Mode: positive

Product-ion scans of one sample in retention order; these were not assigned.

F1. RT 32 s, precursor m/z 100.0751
98.982 ... 15%
99.041 ... 4%
99.081 ... 17%
99.980 ... 8%
99.992 ... 9%
100.076 ... 100%

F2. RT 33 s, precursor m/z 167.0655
79.057 ... 1%
93.071 ... 1%
103.055 ... 2%
107.051 ... 1%
120.080 ... 100%
121.083 ... 11%
131.049 ... 3%
149.057 ... 4%

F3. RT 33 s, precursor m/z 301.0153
165.103 ... 10%
166.082 ... 9%
182.065 ... 12%
185.081 ... 32%
186.087 ... 66%
203.050 ... 17%
221.059 ... 100%
222.055 ... 18%
223.053 ... 28%
254.107 ... 15%
283.092 ... 14%
283.173 ... 13%
284.099 ... 12%
287.145 ... 12%
299.034 ... 12%
299.075 ... 9%
299.143 ... 17%
301.014 ... 16%

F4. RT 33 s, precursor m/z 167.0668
79.054 ... 2%
103.053 ... 5%
107.046 ... 2%
119.100 ... 2%
120.026 ... 1%
120.044 ... 2%
120.080 ... 100%
121.083 ... 12%
121.935 ... 1%
131.057 ... 1%
135.050 ... 2%
136.109 ... 2%
139.067 ... 1%
142.968 ... 2%
145.035 ... 1%
149.060 ... 4%
150.056 ... 1%
167.069 ... 25%

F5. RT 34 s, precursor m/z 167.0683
79.054 ... 2%
93.069 ... 2%
103.056 ... 1%
109.063 ... 2%
120.080 ... 100%
120.981 ... 1%
121.084 ... 16%
123.117 ... 2%
124.986 ... 2%
125.039 ... 2%
132.042 ... 3%
139.042 ... 2%
144.003 ... 2%
149.027 ... 2%
149.057 ... 3%
151.074 ... 2%
155.060 ... 2%
167.069 ... 29%

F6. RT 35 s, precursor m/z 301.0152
95.049 ... 4%
146.067 ... 3%
157.082 ... 4%
166.086 ... 6%
167.067 ... 3%
169.056 ... 4%
185.075 ... 12%
185.099 ... 3%
186.086 ... 19%
204.032 ... 5%
221.057 ... 100%
222.058 ... 7%
223.055 ... 30%
225.081 ... 3%
281.118 ... 3%
282.144 ... 3%
299.149 ... 3%
301.016 ... 15%

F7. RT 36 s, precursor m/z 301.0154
153.052 ... 4%
157.091 ... 6%
170.071 ... 4%
185.082 ... 14%
186.088 ... 63%
187.091 ... 6%
206.038 ... 4%
219.044 ... 6%
221.059 ... 100%
222.059 ... 20%
223.056 ... 22%
233.067 ... 5%
235.116 ... 4%
283.198 ... 4%
284.110 ... 4%
299.123 ... 4%
299.151 ... 7%
301.015 ... 12%

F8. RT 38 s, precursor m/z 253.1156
97.064 ... 3%
121.038 ... 10%
122.043 ... 2%
139.049 ... 4%
152.044 ... 2%
160.063 ... 2%
168.079 ... 2%
182.035 ... 3%
187.079 ... 2%
190.951 ... 3%
195.069 ... 2%
201.086 ... 2%
206.115 ... 3%
219.072 ... 2%
235.108 ... 45%
236.102 ... 7%
237.087 ... 3%
253.116 ... 100%

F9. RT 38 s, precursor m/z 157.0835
81.032 ... 5%
97.029 ... 4%
97.066 ... 5%
111.080 ... 6%
113.060 ... 6%
116.029 ... 7%
117.036 ... 6%
120.043 ... 9%
128.032 ... 6%
128.104 ... 6%
139.001 ... 6%
139.038 ... 4%
139.070 ... 9%
141.052 ... 21%
141.094 ... 16%
147.046 ... 6%
157.081 ... 100%

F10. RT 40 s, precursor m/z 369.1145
128.072 ... 7%
199.093 ... 8%
204.073 ... 8%
206.041 ... 12%
207.048 ... 7%
209.082 ... 10%
210.078 ... 10%
211.089 ... 8%
225.081 ... 14%
239.094 ... 7%
251.078 ... 9%
259.047 ... 8%
265.000 ... 8%
274.108 ... 9%
305.109 ... 7%
317.102 ... 7%
352.195 ... 9%
369.120 ... 100%

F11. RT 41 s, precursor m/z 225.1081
113.057 ... 5%
121.037 ... 4%
121.101 ... 6%
122.097 ... 11%
136.931 ... 6%
138.091 ... 7%
149.072 ... 5%
152.068 ... 5%
155.073 ... 6%
164.110 ... 5%
178.066 ... 4%
182.013 ... 5%
189.129 ... 5%
206.078 ... 9%
206.117 ... 5%
207.080 ... 4%
207.989 ... 8%
225.108 ... 100%

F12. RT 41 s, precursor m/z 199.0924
97.026 ... 8%
99.043 ... 23%
107.050 ... 8%
124.045 ... 7%
128.951 ... 12%
135.080 ... 9%
138.107 ... 13%
139.074 ... 8%
143.081 ... 22%
157.095 ... 16%
158.981 ... 13%
163.079 ... 8%
168.981 ... 10%
170.062 ... 8%
171.111 ... 8%
181.079 ... 7%
188.039 ... 8%
199.093 ... 100%

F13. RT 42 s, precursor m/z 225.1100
80.048 ... 5%
81.068 ... 5%
90.053 ... 5%
97.068 ... 5%
99.045 ... 5%
149.097 ... 8%
154.052 ... 5%
162.095 ... 5%
165.124 ... 5%
166.994 ... 5%
181.140 ... 7%
182.912 ... 6%
194.037 ... 6%
203.044 ... 7%
206.075 ... 11%
209.144 ... 9%
223.066 ... 7%
225.110 ... 100%

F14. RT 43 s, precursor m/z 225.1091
83.049 ... 5%
121.114 ... 4%
122.093 ... 4%
138.049 ... 4%
143.052 ... 4%
165.053 ... 4%
166.024 ... 4%
177.057 ... 4%
181.050 ... 5%
181.136 ... 4%
182.079 ... 4%
183.042 ... 7%
206.075 ... 4%
207.117 ... 7%
209.149 ... 3%
212.934 ... 8%
218.062 ... 7%
225.110 ... 100%

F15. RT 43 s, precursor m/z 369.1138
132.080 ... 8%
163.038 ... 8%
164.040 ... 13%
167.076 ... 10%
173.094 ... 9%
181.078 ... 13%
182.081 ... 10%
183.104 ... 8%
199.097 ... 11%
201.116 ... 8%
209.077 ... 12%
219.105 ... 9%
222.079 ... 8%
239.091 ... 9%
285.273 ... 9%
332.126 ... 11%
352.101 ... 13%
369.116 ... 100%

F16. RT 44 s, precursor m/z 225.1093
121.060 ... 5%
122.095 ... 12%
123.080 ... 5%
123.098 ... 5%
127.039 ... 6%
135.046 ... 7%
138.022 ... 6%
154.942 ... 6%
164.123 ... 9%
169.023 ... 7%
177.057 ... 5%
181.167 ... 5%
184.026 ... 5%
195.108 ... 6%
206.079 ... 7%
207.068 ... 8%
212.056 ... 5%
225.110 ... 100%

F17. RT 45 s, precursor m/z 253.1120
97.064 ... 21%
121.038 ... 40%
122.044 ... 5%
123.044 ... 5%
133.081 ... 6%
151.051 ... 5%
166.083 ... 5%
192.097 ... 5%
217.041 ... 5%
217.078 ... 7%
217.101 ... 10%
218.059 ... 5%
225.104 ... 5%
234.127 ... 4%
235.108 ... 100%
236.107 ... 24%
239.026 ... 7%
244.115 ... 5%

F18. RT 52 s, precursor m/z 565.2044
115.037 ... 5%
118.065 ... 17%
121.099 ... 7%
146.062 ... 18%
185.041 ... 5%
188.069 ... 100%
189.071 ... 20%
189.101 ... 9%
205.098 ... 100%
206.105 ... 16%
259.138 ... 5%
273.057 ... 6%
278.136 ... 6%
335.117 ... 7%
344.175 ... 5%
353.112 ... 5%
383.090 ... 14%
563.221 ... 7%

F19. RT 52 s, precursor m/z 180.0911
105.071 ... 5%
116.963 ... 6%
125.095 ... 10%
127.043 ... 8%
133.031 ... 11%
138.045 ... 5%
144.062 ... 7%
151.040 ... 5%
151.072 ... 11%
157.035 ... 5%
162.992 ... 4%
165.057 ... 4%
168.039 ... 4%
171.058 ... 6%
171.087 ... 92%
173.047 ... 4%
174.069 ... 5%
180.090 ... 100%

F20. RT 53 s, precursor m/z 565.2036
133.045 ... 5%
137.060 ... 7%
146.058 ... 22%
188.070 ... 100%
189.070 ... 15%
194.090 ... 5%
199.029 ... 9%
199.063 ... 11%
205.097 ... 82%
206.099 ... 16%
208.102 ... 6%
216.106 ... 7%
259.113 ... 8%
299.044 ... 7%
355.037 ... 6%
383.095 ... 19%
425.194 ... 6%
471.102 ... 7%

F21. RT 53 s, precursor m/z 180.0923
98.103 ... 15%
108.043 ... 15%
108.995 ... 16%
109.041 ... 17%
123.039 ... 19%
126.093 ... 10%
127.050 ... 19%
128.050 ... 11%
133.039 ... 17%
137.025 ... 15%
141.019 ... 19%
144.062 ... 15%
151.037 ... 13%
160.034 ... 11%
162.083 ... 27%
171.090 ... 44%
176.036 ... 15%
180.090 ... 100%

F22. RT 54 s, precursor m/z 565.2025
136.075 ... 5%
146.059 ... 28%
160.094 ... 6%
176.079 ... 4%
180.087 ... 5%
188.070 ... 69%
189.072 ... 6%
204.117 ... 5%
205.095 ... 100%
206.100 ... 24%
220.097 ... 6%
245.004 ... 5%
265.117 ... 5%
320.128 ... 6%
369.109 ... 5%
379.091 ... 5%
405.132 ... 6%
405.157 ... 5%

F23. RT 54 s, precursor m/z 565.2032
118.064 ... 5%
130.068 ... 6%
132.080 ... 9%
133.048 ... 4%
144.082 ... 6%
146.061 ... 6%
169.089 ... 6%
170.076 ... 5%
188.070 ... 82%
189.072 ... 17%
198.049 ... 5%
205.097 ... 100%
206.101 ... 14%
289.135 ... 5%
368.146 ... 4%
383.106 ... 10%
383.173 ... 5%
430.154 ... 5%

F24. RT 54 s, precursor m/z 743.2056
221.039 ... 5%
223.021 ... 3%
224.064 ... 3%
284.128 ... 3%
291.091 ... 3%
357.113 ... 7%
371.942 ... 4%
375.172 ... 3%
383.044 ... 4%
383.094 ... 100%
384.097 ... 20%
385.107 ... 11%
392.089 ... 4%
412.167 ... 3%
444.096 ... 3%
459.065 ... 3%
516.380 ... 4%
551.570 ... 3%

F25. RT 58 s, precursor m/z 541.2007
180.096 ... 5%
185.044 ... 6%
221.042 ... 15%
230.149 ... 6%
249.143 ... 5%
262.142 ... 5%
277.067 ... 6%
285.094 ... 5%
312.173 ... 5%
317.096 ... 8%
340.716 ... 6%
364.056 ... 7%
364.964 ... 6%
379.126 ... 8%
382.954 ... 5%
383.093 ... 100%
384.100 ... 13%
453.122 ... 5%

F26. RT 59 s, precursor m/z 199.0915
95.048 ... 12%
123.047 ... 34%
125.022 ... 24%
125.098 ... 8%
135.078 ... 10%
136.085 ... 7%
140.046 ... 100%
151.074 ... 8%
154.090 ... 8%
155.073 ... 73%
159.026 ... 8%
167.034 ... 13%
168.064 ... 9%
173.082 ... 36%
175.113 ... 8%
179.044 ... 8%
181.044 ... 11%
181.087 ... 11%

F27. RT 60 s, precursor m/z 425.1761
143.108 ... 7%
155.064 ... 9%
167.037 ... 7%
181.083 ... 6%
184.068 ... 6%
196.053 ... 6%
197.075 ... 6%
225.108 ... 12%
237.166 ... 6%
240.129 ... 8%
265.067 ... 7%
265.143 ... 11%
267.116 ... 13%
269.135 ... 10%
300.131 ... 10%
344.194 ... 6%
409.160 ... 7%
425.176 ... 100%

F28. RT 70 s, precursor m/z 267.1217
88.021 ... 9%
127.038 ... 12%
136.056 ... 7%
139.117 ... 8%
160.073 ... 8%
171.111 ... 8%
175.027 ... 11%
177.008 ... 9%
187.082 ... 7%
195.114 ... 7%
207.101 ... 11%
229.043 ... 9%
231.029 ... 7%
239.054 ... 9%
244.979 ... 9%
248.103 ... 8%
250.101 ... 10%
267.120 ... 100%

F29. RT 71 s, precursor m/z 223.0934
120.082 ... 4%
133.102 ... 9%
137.098 ... 4%
152.967 ... 4%
161.049 ... 6%
162.037 ... 4%
167.010 ... 6%
172.068 ... 7%
176.151 ... 6%
188.080 ... 5%
193.083 ... 4%
194.108 ... 5%
195.041 ... 5%
197.072 ... 5%
201.035 ... 5%
203.071 ... 5%
205.055 ... 4%
223.092 ... 100%

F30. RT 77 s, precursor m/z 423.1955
123.041 ... 6%
124.050 ... 4%
139.038 ... 12%
147.045 ... 4%
165.053 ... 9%
181.085 ... 5%
208.097 ... 5%
221.074 ... 5%
223.095 ... 100%
224.096 ... 13%
225.013 ... 5%
225.109 ... 45%
225.157 ... 9%
227.869 ... 4%
279.100 ... 5%
291.086 ... 17%
327.045 ... 5%
367.102 ... 6%

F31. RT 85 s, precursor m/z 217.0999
95.087 ... 7%
99.044 ... 16%
111.077 ... 5%
119.083 ... 4%
123.081 ... 4%
141.053 ... 5%
141.091 ... 3%
144.037 ... 3%
144.080 ... 10%
155.104 ... 9%
157.054 ... 8%
164.072 ... 4%
168.100 ... 4%
171.097 ... 6%
183.101 ... 100%
184.109 ... 9%
188.071 ... 4%
198.112 ... 5%

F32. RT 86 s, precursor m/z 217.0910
87.032 ... 11%
99.048 ... 9%
99.077 ... 14%
101.070 ... 9%
119.083 ... 8%
128.985 ... 10%
137.139 ... 9%
138.044 ... 9%
144.082 ... 31%
147.046 ... 11%
155.104 ... 11%
168.073 ... 8%
170.056 ... 9%
179.071 ... 11%
183.101 ... 100%
193.000 ... 9%
200.100 ... 8%
207.034 ... 8%

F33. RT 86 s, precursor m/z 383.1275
107.052 ... 5%
110.069 ... 6%
147.005 ... 5%
165.079 ... 6%
181.096 ... 7%
183.097 ... 29%
184.105 ... 6%
221.077 ... 15%
223.095 ... 26%
257.996 ... 5%
282.061 ... 6%
297.988 ... 5%
335.076 ... 6%
350.102 ... 9%
352.123 ... 11%
362.077 ... 6%
368.114 ... 7%
383.132 ... 100%

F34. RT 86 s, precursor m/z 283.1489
121.051 ... 62%
139.047 ... 53%
150.042 ... 94%
163.036 ... 56%
167.029 ... 68%
169.098 ... 79%
171.060 ... 68%
189.042 ... 82%
196.992 ... 65%
211.012 ... 62%
217.054 ... 79%
239.024 ... 79%
239.055 ... 56%
241.040 ... 56%
242.034 ... 65%
246.032 ... 65%
265.098 ... 100%
275.085 ... 68%

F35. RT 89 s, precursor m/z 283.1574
95.064 ... 67%
99.047 ... 47%
111.084 ... 86%
123.115 ... 49%
125.050 ... 44%
142.121 ... 56%
147.079 ... 79%
161.057 ... 47%
167.104 ... 47%
187.043 ... 93%
194.045 ... 70%
200.106 ... 49%
203.040 ... 60%
223.094 ... 100%
225.116 ... 49%
226.104 ... 53%
230.016 ... 56%
265.143 ... 49%

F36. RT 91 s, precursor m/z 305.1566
86.097 ... 7%
111.113 ... 4%
113.066 ... 4%
121.099 ... 5%
129.049 ... 7%
137.056 ... 8%
140.042 ... 5%
167.045 ... 6%
167.073 ... 5%
173.022 ... 5%
243.112 ... 4%
260.070 ... 6%
264.997 ... 4%
273.114 ... 5%
302.192 ... 5%
303.147 ... 9%
303.189 ... 12%
305.156 ... 100%

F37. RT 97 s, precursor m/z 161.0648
125.059 ... 4%
133.014 ... 5%
138.045 ... 12%
139.044 ... 11%
147.049 ... 7%
161.064 ... 100%

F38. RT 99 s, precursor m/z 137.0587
116.002 ... 5%
122.037 ... 10%
123.063 ... 8%
137.058 ... 100%

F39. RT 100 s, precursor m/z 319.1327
106.053 ... 6%
141.091 ... 6%
142.051 ... 5%
148.077 ... 4%
158.999 ... 4%
169.088 ... 4%
179.076 ... 6%
184.089 ... 3%
194.049 ... 3%
203.014 ... 3%
221.109 ... 4%
229.090 ... 4%
236.066 ... 4%
257.093 ... 3%
261.129 ... 12%
274.149 ... 4%
283.207 ... 4%
319.136 ... 100%

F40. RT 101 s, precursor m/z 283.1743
89.059 ... 97%
123.049 ... 6%
133.087 ... 86%
134.083 ... 6%
161.071 ... 7%
177.112 ... 43%
195.120 ... 11%
196.132 ... 6%
209.043 ... 6%
219.063 ... 10%
221.137 ... 7%
226.094 ... 8%
235.073 ... 6%
239.147 ... 16%
255.076 ... 8%
258.093 ... 6%
281.143 ... 11%
283.172 ... 100%

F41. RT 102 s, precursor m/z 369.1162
137.063 ... 12%
164.060 ... 11%
189.042 ... 8%
207.095 ... 9%
209.077 ... 14%
225.072 ... 14%
229.084 ... 8%
244.150 ... 13%
247.085 ... 8%
251.076 ... 12%
277.092 ... 14%
289.074 ... 8%
306.222 ... 9%
321.120 ... 30%
349.180 ... 10%
367.098 ... 18%
367.155 ... 10%
369.112 ... 100%

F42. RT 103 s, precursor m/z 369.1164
145.066 ... 12%
148.899 ... 10%
155.040 ... 11%
175.102 ... 12%
198.131 ... 11%
206.964 ... 13%
207.053 ... 16%
209.080 ... 11%
233.070 ... 13%
251.079 ... 20%
277.097 ... 43%
305.197 ... 11%
321.125 ... 59%
322.121 ... 30%
325.117 ... 14%
367.101 ... 32%
367.140 ... 30%
369.120 ... 100%

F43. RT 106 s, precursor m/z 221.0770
123.076 ... 9%
137.021 ... 6%
143.067 ... 9%
149.062 ... 6%
153.053 ... 12%
189.049 ... 9%
193.060 ... 10%
204.092 ... 10%
211.055 ... 8%
217.081 ... 5%
221.076 ... 100%

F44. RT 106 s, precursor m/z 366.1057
84.052 ... 13%
85.027 ... 13%
122.036 ... 16%
125.061 ... 23%
153.055 ... 28%
154.065 ... 12%
171.059 ... 12%
185.080 ... 100%
219.022 ... 12%
243.146 ... 12%
263.121 ... 12%
294.082 ... 21%
299.044 ... 12%
301.063 ... 12%
324.202 ... 17%
347.152 ... 11%
348.182 ... 12%
366.108 ... 17%

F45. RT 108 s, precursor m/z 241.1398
99.041 ... 14%
109.063 ... 9%
116.075 ... 10%
127.039 ... 8%
165.088 ... 9%
169.060 ... 9%
181.084 ... 12%
184.166 ... 7%
185.091 ... 8%
196.136 ... 8%
201.212 ... 11%
205.000 ... 7%
207.111 ... 12%
207.134 ... 10%
216.982 ... 7%
223.132 ... 13%
224.167 ... 8%
241.139 ... 100%

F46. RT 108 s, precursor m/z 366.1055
86.035 ... 10%
153.056 ... 24%
154.063 ... 23%
159.111 ... 10%
164.085 ... 9%
170.079 ... 9%
185.082 ... 100%
186.085 ... 16%
209.125 ... 18%
218.072 ... 8%
270.064 ... 9%
284.101 ... 10%
294.085 ... 16%
304.976 ... 12%
324.203 ... 9%
329.105 ... 10%
347.167 ... 23%
358.180 ... 12%

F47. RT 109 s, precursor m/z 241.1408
99.046 ... 5%
102.082 ... 10%
107.079 ... 6%
111.087 ... 7%
119.085 ... 7%
123.087 ... 6%
139.117 ... 7%
152.076 ... 6%
167.103 ... 7%
170.059 ... 7%
181.025 ... 5%
189.129 ... 5%
211.051 ... 11%
223.102 ... 9%
223.157 ... 7%
225.147 ... 7%
231.066 ... 9%
241.139 ... 100%

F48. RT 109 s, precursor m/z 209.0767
95.046 ... 100%
97.065 ... 66%
122.058 ... 32%
131.057 ... 40%
134.024 ... 45%
151.032 ... 38%
167.146 ... 74%
175.110 ... 45%
181.064 ... 66%
193.048 ... 57%
198.027 ... 60%

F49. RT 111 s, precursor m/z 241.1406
83.049 ... 10%
110.977 ... 8%
123.081 ... 10%
125.021 ... 8%
135.086 ... 11%
136.052 ... 12%
140.064 ... 7%
143.109 ... 12%
147.079 ... 8%
157.967 ... 8%
177.018 ... 7%
185.080 ... 12%
194.088 ... 8%
205.124 ... 8%
209.011 ... 8%
209.078 ... 13%
223.134 ... 7%
241.141 ... 100%

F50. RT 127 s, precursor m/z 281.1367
93.074 ... 6%
97.063 ... 6%
99.047 ... 5%
115.086 ... 5%
165.089 ... 6%
170.123 ... 5%
178.085 ... 6%
183.078 ... 7%
190.094 ... 6%
225.109 ... 6%
236.060 ... 5%
236.099 ... 6%
260.060 ... 5%
262.179 ... 6%
263.067 ... 6%
265.145 ... 8%
271.097 ... 6%
281.135 ... 100%

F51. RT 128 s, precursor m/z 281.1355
103.031 ... 5%
111.082 ... 7%
113.071 ... 4%
121.070 ... 4%
134.034 ... 4%
151.065 ... 4%
165.084 ... 4%
173.006 ... 5%
173.105 ... 6%
177.129 ... 4%
205.077 ... 6%
227.097 ... 4%
230.116 ... 5%
245.116 ... 7%
247.170 ... 4%
256.983 ... 5%
279.116 ... 5%
281.134 ... 100%

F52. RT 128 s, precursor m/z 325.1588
101.049 ... 5%
136.084 ... 5%
161.066 ... 5%
161.096 ... 5%
179.031 ... 5%
181.048 ... 5%
215.135 ... 5%
235.075 ... 7%
259.027 ... 6%
265.108 ... 6%
266.107 ... 6%
280.114 ... 6%
307.115 ... 6%
307.157 ... 12%
309.150 ... 7%
311.167 ... 8%
323.146 ... 32%
325.160 ... 100%

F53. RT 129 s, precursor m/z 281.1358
101.057 ... 4%
105.069 ... 3%
131.088 ... 3%
132.093 ... 4%
141.056 ... 4%
160.042 ... 5%
191.068 ... 3%
197.027 ... 4%
217.051 ... 5%
219.064 ... 4%
237.012 ... 4%
253.082 ... 4%
261.106 ... 4%
263.085 ... 4%
265.099 ... 4%
265.148 ... 8%
279.122 ... 6%
281.136 ... 100%

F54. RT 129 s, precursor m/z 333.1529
85.034 ... 13%
85.065 ... 9%
108.041 ... 8%
138.032 ... 11%
149.064 ... 10%
153.128 ... 10%
162.089 ... 8%
170.058 ... 12%
175.120 ... 9%
220.113 ... 9%
257.149 ... 8%
267.054 ... 10%
275.104 ... 11%
275.146 ... 16%
296.161 ... 9%
297.150 ... 9%
317.211 ... 9%
333.153 ... 100%

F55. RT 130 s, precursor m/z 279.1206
79.053 ... 5%
116.067 ... 6%
120.080 ... 5%
135.051 ... 6%
147.062 ... 5%
149.096 ... 6%
151.077 ... 6%
169.097 ... 5%
177.862 ... 5%
178.118 ... 6%
214.128 ... 5%
219.772 ... 7%
234.056 ... 8%
239.121 ... 5%
243.130 ... 15%
252.096 ... 5%
272.142 ... 7%
279.122 ... 100%

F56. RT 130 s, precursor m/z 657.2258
79.052 ... 2%
141.065 ... 2%
141.091 ... 2%
156.010 ... 36%
157.014 ... 5%
158.001 ... 3%
161.090 ... 2%
207.137 ... 4%
265.145 ... 3%
271.031 ... 100%
272.033 ... 9%
273.025 ... 12%
274.022 ... 2%
409.178 ... 3%
409.210 ... 2%
415.689 ... 2%
590.021 ... 2%
649.242 ... 2%

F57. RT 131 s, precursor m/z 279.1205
91.058 ... 3%
107.068 ... 3%
111.080 ... 3%
128.040 ... 2%
135.077 ... 2%
149.095 ... 4%
178.997 ... 4%
187.063 ... 4%
209.036 ... 3%
225.161 ... 3%
234.105 ... 3%
243.121 ... 3%
243.157 ... 2%
245.164 ... 3%
261.125 ... 3%
271.100 ... 4%
272.048 ... 3%
279.121 ... 100%

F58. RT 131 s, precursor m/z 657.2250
119.085 ... 3%
123.083 ... 2%
149.095 ... 2%
156.011 ... 38%
157.015 ... 3%
169.084 ... 2%
207.136 ... 4%
268.159 ... 3%
269.142 ... 2%
271.032 ... 100%
272.032 ... 16%
273.026 ... 10%
275.096 ... 4%
369.193 ... 2%
397.246 ... 2%
409.182 ... 4%
576.103 ... 2%
612.790 ... 2%

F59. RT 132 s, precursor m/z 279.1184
139.042 ... 8%
145.038 ... 4%
149.095 ... 12%
155.054 ... 4%
155.088 ... 6%
160.990 ... 4%
164.031 ... 6%
165.088 ... 5%
174.126 ... 4%
177.067 ... 5%
207.138 ... 8%
215.063 ... 6%
224.106 ... 6%
232.075 ... 8%
243.159 ... 8%
245.112 ... 4%
263.121 ... 5%
279.120 ... 100%

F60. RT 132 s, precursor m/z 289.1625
86.091 ... 6%
137.063 ... 8%
142.086 ... 8%
145.053 ... 8%
158.092 ... 9%
167.107 ... 6%
169.118 ... 8%
170.094 ... 7%
195.031 ... 6%
208.073 ... 8%
210.142 ... 6%
216.100 ... 7%
225.067 ... 8%
227.145 ... 7%
266.081 ... 7%
267.122 ... 7%
287.200 ... 6%
289.160 ... 100%

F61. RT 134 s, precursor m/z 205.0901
126.045 ... 3%
137.007 ... 2%
139.048 ... 2%
141.091 ... 3%
145.018 ... 2%
145.113 ... 2%
149.095 ... 4%
154.072 ... 2%
161.064 ... 14%
163.026 ... 4%
173.079 ... 2%
181.062 ... 2%
182.077 ... 3%
183.076 ... 12%
185.081 ... 2%
189.035 ... 3%
192.067 ... 2%
205.091 ... 100%

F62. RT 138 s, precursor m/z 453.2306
83.086 ... 6%
120.086 ... 6%
189.034 ... 5%
203.084 ... 5%
225.115 ... 9%
226.113 ... 7%
251.125 ... 7%
253.138 ... 8%
271.090 ... 7%
289.113 ... 5%
324.138 ... 5%
365.136 ... 5%
368.071 ... 5%
374.679 ... 4%
435.216 ... 42%
436.224 ... 10%
451.211 ... 31%
453.231 ... 100%

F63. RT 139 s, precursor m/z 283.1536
131.158 ... 4%
132.089 ... 3%
134.104 ... 4%
135.078 ... 5%
143.084 ... 3%
145.104 ... 3%
158.997 ... 4%
199.111 ... 4%
207.101 ... 3%
212.066 ... 4%
225.111 ... 4%
247.136 ... 5%
251.088 ... 13%
261.092 ... 4%
265.137 ... 17%
266.146 ... 5%
281.137 ... 11%
283.152 ... 100%

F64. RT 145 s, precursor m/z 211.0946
83.045 ... 5%
98.095 ... 5%
113.088 ... 6%
123.082 ... 13%
124.076 ... 6%
133.097 ... 9%
139.028 ... 7%
145.050 ... 6%
147.116 ... 6%
149.069 ... 8%
151.073 ... 5%
154.095 ... 8%
167.076 ... 9%
169.096 ... 7%
184.090 ... 6%
186.983 ... 5%
201.094 ... 8%
211.095 ... 100%

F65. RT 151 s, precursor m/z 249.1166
108.053 ... 7%
126.104 ... 3%
130.048 ... 5%
143.005 ... 4%
145.012 ... 3%
145.085 ... 3%
148.054 ... 3%
161.068 ... 14%
169.053 ... 4%
181.042 ... 3%
183.083 ... 3%
189.047 ... 6%
205.091 ... 9%
208.065 ... 4%
227.102 ... 17%
228.115 ... 5%
233.066 ... 4%
249.115 ... 100%

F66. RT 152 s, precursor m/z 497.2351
119.000 ... 1%
163.113 ... 2%
165.065 ... 1%
207.101 ... 2%
211.178 ... 2%
223.095 ... 1%
247.081 ... 2%
251.126 ... 1%
255.166 ... 2%
285.022 ... 2%
355.162 ... 1%
385.222 ... 1%
437.233 ... 6%
438.218 ... 2%
479.260 ... 2%
487.266 ... 2%
495.240 ... 100%
497.238 ... 23%

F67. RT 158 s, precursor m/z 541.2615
135.041 ... 2%
140.052 ... 3%
181.050 ... 10%
193.116 ... 2%
223.153 ... 2%
279.124 ... 2%
279.160 ... 2%
281.131 ... 5%
283.152 ... 9%
321.142 ... 3%
377.159 ... 2%
481.261 ... 13%
482.273 ... 2%
485.587 ... 3%
521.273 ... 3%
538.276 ... 3%
539.268 ... 100%
541.266 ... 35%

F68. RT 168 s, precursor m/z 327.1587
109.066 ... 8%
121.064 ... 10%
122.034 ... 11%
123.077 ... 6%
131.049 ... 9%
133.065 ... 28%
135.082 ... 11%
137.059 ... 100%
138.062 ... 11%
145.066 ... 7%
151.075 ... 17%
163.075 ... 45%
165.089 ... 6%
189.091 ... 8%
295.130 ... 19%
325.160 ... 22%
325.198 ... 39%
327.161 ... 61%

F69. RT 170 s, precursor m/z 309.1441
125.038 ... 4%
131.087 ... 7%
135.082 ... 4%
139.048 ... 10%
149.096 ... 5%
155.110 ... 4%
171.062 ... 5%
185.051 ... 5%
203.059 ... 6%
205.120 ... 4%
235.104 ... 7%
239.132 ... 5%
265.159 ... 5%
289.145 ... 6%
291.154 ... 7%
293.205 ... 4%
307.150 ... 92%
309.146 ... 100%

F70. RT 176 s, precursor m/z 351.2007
80.056 ... 37%
89.059 ... 85%
107.069 ... 17%
133.085 ... 77%
134.088 ... 19%
144.077 ... 100%
160.087 ... 17%
166.090 ... 70%
177.112 ... 46%
188.102 ... 39%
209.116 ... 21%
210.114 ... 35%
232.124 ... 19%
243.149 ... 18%
310.089 ... 33%
333.194 ... 23%
349.161 ... 41%
349.199 ... 17%

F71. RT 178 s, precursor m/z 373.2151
89.061 ... 49%
90.062 ... 10%
109.102 ... 13%
119.084 ... 7%
123.081 ... 6%
133.084 ... 37%
134.089 ... 8%
135.118 ... 24%
144.078 ... 31%
151.113 ... 8%
166.090 ... 36%
175.148 ... 19%
177.108 ... 13%
188.102 ... 12%
193.157 ... 19%
210.115 ... 10%
211.170 ... 100%
212.174 ... 19%

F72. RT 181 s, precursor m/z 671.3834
167.072 ... 1%
223.103 ... 1%
265.147 ... 1%
325.201 ... 2%
335.183 ... 2%
346.125 ... 1%
352.190 ... 2%
357.164 ... 1%
367.177 ... 2%
367.219 ... 2%
383.204 ... 2%
391.136 ... 2%
613.331 ... 1%
667.429 ... 1%
668.431 ... 2%
669.312 ... 2%
669.371 ... 2%
671.384 ... 100%

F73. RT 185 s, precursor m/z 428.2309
89.061 ... 3%
133.085 ... 8%
137.094 ... 1%
144.076 ... 4%
166.089 ... 6%
177.110 ... 2%
188.105 ... 6%
207.053 ... 2%
210.117 ... 3%
232.130 ... 2%
391.254 ... 1%
417.236 ... 3%
417.741 ... 1%
425.216 ... 3%
425.724 ... 12%
426.223 ... 6%
426.713 ... 1%
428.231 ... 100%

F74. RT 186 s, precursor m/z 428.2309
89.060 ... 7%
133.088 ... 5%
144.077 ... 3%
166.090 ... 8%
177.110 ... 4%
188.104 ... 5%
210.119 ... 2%
221.143 ... 1%
227.131 ... 1%
232.129 ... 1%
276.155 ... 2%
350.083 ... 1%
417.241 ... 6%
417.745 ... 3%
425.222 ... 4%
425.722 ... 8%
426.218 ... 2%
428.231 ... 100%
